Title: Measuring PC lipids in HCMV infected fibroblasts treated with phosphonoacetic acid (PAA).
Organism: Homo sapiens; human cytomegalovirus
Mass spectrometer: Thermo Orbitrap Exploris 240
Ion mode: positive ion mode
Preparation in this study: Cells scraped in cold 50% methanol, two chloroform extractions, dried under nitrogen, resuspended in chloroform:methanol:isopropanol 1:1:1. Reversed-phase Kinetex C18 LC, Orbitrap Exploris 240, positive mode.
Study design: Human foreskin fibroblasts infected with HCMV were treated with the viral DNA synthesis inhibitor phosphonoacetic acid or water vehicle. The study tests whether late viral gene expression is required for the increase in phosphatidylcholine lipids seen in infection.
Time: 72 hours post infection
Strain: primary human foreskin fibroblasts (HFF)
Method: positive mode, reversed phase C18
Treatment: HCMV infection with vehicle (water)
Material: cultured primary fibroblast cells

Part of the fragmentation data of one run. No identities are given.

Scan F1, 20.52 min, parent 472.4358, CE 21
strong (>30%): 102.128
medium (5-30%): 276.248 453.096 137.071 109.057

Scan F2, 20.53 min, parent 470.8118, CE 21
strong (>30%): 363.791 88.112 200.849 314.374 141.025 152.145 55.056

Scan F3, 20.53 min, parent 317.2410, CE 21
strong (>30%): 102.128
medium (5-30%): 272.013 217.181 208.095

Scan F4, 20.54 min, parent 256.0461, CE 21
strong (>30%): 256.046 194.009
medium (5-30%): 125.107 174.106

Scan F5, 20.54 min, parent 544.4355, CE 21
strong (>30%): 154.159 472.408 150.847 122.051

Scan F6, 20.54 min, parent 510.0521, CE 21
strong (>30%): 102.128 68.004 144.972 482.479 196.921 208.138 250.869 292.701 153.004 70.973 97.981 496.997

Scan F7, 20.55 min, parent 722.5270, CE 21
strong (>30%): 722.526 663.453
medium (5-30%): 607.391 551.326 203.085 495.265
weak (<5%): 290.089 125.079

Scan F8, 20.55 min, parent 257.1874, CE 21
strong (>30%): 257.188
weak (<5%): 195.012 196.005 215.076 51.031 148.125 84.032 141.007

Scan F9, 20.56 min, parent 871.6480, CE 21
strong (>30%): 209.201
medium (5-30%): 732.243 201.156 184.154 236.962 112.046 170.793 98.034

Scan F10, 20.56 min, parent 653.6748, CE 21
strong (>30%): 88.112 203.085
medium (5-30%): 653.676 102.127 71.082 341.783 254.180

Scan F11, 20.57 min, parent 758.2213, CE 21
strong (>30%): 299.062 281.051 184.074 301.059 357.067 359.029 505.104 239.095 355.070 417.038 300.060 361.025
medium (5-30%): 473.511 416.035 431.085 144.918 619.440 294.730 266.984 205.882

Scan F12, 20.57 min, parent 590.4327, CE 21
strong (>30%): 102.128
medium (5-30%): 590.430 197.117 330.844 185.200 226.239 269.962 311.043 319.981 66.947

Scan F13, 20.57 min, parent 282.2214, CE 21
strong (>30%): 282.222
weak (<5%): 265.933 60.990

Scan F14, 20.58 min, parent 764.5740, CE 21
strong (>30%): 102.128 764.574

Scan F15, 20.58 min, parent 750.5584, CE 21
strong (>30%): 88.112 750.558

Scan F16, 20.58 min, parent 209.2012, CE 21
strong (>30%): 209.201
weak (<5%): 149.023 167.034

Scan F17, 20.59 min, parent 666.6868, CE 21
strong (>30%): 102.128
medium (5-30%): 666.691 565.568 74.909
weak (<5%): 112.065

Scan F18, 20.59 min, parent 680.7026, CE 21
strong (>30%): 88.112 680.707 158.964 208.164
medium (5-30%): 491.280 237.297 234.962 463.971 215.985 506.360 76.976 197.860 561.006 298.335

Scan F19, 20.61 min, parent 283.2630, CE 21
strong (>30%): 283.263
medium (5-30%): 241.111 89.060 270.945

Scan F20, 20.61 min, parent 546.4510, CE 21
strong (>30%): 156.139 544.874 201.245 523.854 224.233 116.872
medium (5-30%): 67.952

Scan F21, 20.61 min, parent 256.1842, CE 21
strong (>30%): 256.184
weak (<5%): 194.009 125.107

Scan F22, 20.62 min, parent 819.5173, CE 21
strong (>30%): 156.175 718.738 220.498 136.320 229.672

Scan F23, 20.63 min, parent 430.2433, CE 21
strong (>30%): 158.964 430.243
medium (5-30%): 60.081 98.984 360.030 313.933 210.951 74.025 208.041 309.085 122.949 152.192

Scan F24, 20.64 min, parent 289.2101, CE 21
strong (>30%): 88.112
medium (5-30%): 53.953 193.234 287.002 148.921

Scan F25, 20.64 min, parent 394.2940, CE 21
strong (>30%): 209.117 150.027 151.028 142.819 309.141 249.798 85.941 55.923

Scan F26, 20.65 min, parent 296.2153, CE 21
strong (>30%): 296.215 207.186
medium (5-30%): 125.107
weak (<5%): 90.977

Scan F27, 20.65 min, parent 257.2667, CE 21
strong (>30%): 257.267
weak (<5%): 195.013 55.951 72.065

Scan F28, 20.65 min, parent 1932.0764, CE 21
strong (>30%): 1552.611 244.400 384.198 782.433 180.220 499.092 258.612

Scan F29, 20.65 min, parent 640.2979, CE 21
strong (>30%): 102.128
medium (5-30%): 103.131 200.977 71.882 126.985 348.719 270.128 244.727

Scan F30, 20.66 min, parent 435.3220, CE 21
strong (>30%): 435.323 295.322 53.897 59.075 127.935

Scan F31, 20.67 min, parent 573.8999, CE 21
strong (>30%): 454.763 106.002 173.170 451.013 170.964 96.078 147.148

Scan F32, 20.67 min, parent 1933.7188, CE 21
strong (>30%): 537.637 1369.802 395.748 850.362 232.162 365.273

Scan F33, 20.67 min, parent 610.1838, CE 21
strong (>30%): 610.185 355.070
medium (5-30%): 299.062 537.536 74.097 578.980 281.295 190.153 73.047 171.042 180.140 211.975 201.773 73.897

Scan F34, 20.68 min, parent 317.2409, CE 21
strong (>30%): 102.128
medium (5-30%): 162.083 64.933 134.939

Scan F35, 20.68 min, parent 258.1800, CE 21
strong (>30%): 258.179
medium (5-30%): 196.004
weak (<5%): 84.894 223.816

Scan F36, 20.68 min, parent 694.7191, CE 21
strong (>30%): 102.128
medium (5-30%): 694.722 338.390 637.808 203.933 219.829 357.240 428.890 301.198 124.935 202.090

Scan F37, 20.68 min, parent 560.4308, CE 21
strong (>30%): 170.154 158.964 118.885 409.789 386.396 548.220 439.232 137.888 101.874

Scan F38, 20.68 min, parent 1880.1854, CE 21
strong (>30%): 1392.402 202.090 172.527 263.701 237.777 200.192 341.913 1365.311 208.478 313.631 316.091

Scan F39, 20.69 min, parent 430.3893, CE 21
strong (>30%): 158.964
medium (5-30%): 60.081 430.388 98.984 129.094 351.332 218.027 106.901

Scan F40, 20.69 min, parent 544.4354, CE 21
strong (>30%): 154.159 134.989 539.336 88.112 59.090 298.684 104.131 74.027

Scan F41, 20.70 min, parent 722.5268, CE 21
strong (>30%): 722.527
medium (5-30%): 663.454 607.392 551.326 495.264
weak (<5%): 202.089 603.013 98.984 418.708 714.124 378.921 399.217 345.705

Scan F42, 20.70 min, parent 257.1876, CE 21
strong (>30%): 257.188
weak (<5%): 195.013 88.076 184.778 195.777 114.888 125.865 114.924 113.050 102.847

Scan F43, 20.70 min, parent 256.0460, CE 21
strong (>30%): 256.046 194.009
medium (5-30%): 125.107

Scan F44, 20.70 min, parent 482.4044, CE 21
strong (>30%): 363.790 422.840
medium (5-30%): 381.799 318.792 482.405 283.175 423.842 364.792 158.964 382.801
weak (<5%): 88.112 152.938

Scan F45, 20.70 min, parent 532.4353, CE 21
strong (>30%): 142.123
medium (5-30%): 332.330 108.291 74.550 266.587 107.460 139.356 64.977 72.152 243.400 138.263 134.567

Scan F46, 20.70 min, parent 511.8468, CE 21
strong (>30%): 221.955 177.112 102.035 284.175

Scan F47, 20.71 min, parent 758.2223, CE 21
strong (>30%): 758.221
medium (5-30%): 299.062 359.028 503.107 429.088 281.051 415.036 355.070 149.045 239.095 225.043 221.085
weak (<5%): 341.017 284.839 533.245 146.956 146.988 496.129 80.019 170.965 354.715 740.602 284.160

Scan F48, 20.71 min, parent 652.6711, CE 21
strong (>30%): 88.112
medium (5-30%): 652.671 565.568 526.168 483.932

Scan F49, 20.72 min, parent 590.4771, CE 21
strong (>30%): 102.128
medium (5-30%): 330.845 353.060 229.982 72.049 508.130

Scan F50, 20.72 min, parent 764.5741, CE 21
strong (>30%): 102.128 764.574

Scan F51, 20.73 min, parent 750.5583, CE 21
strong (>30%): 88.112 750.558
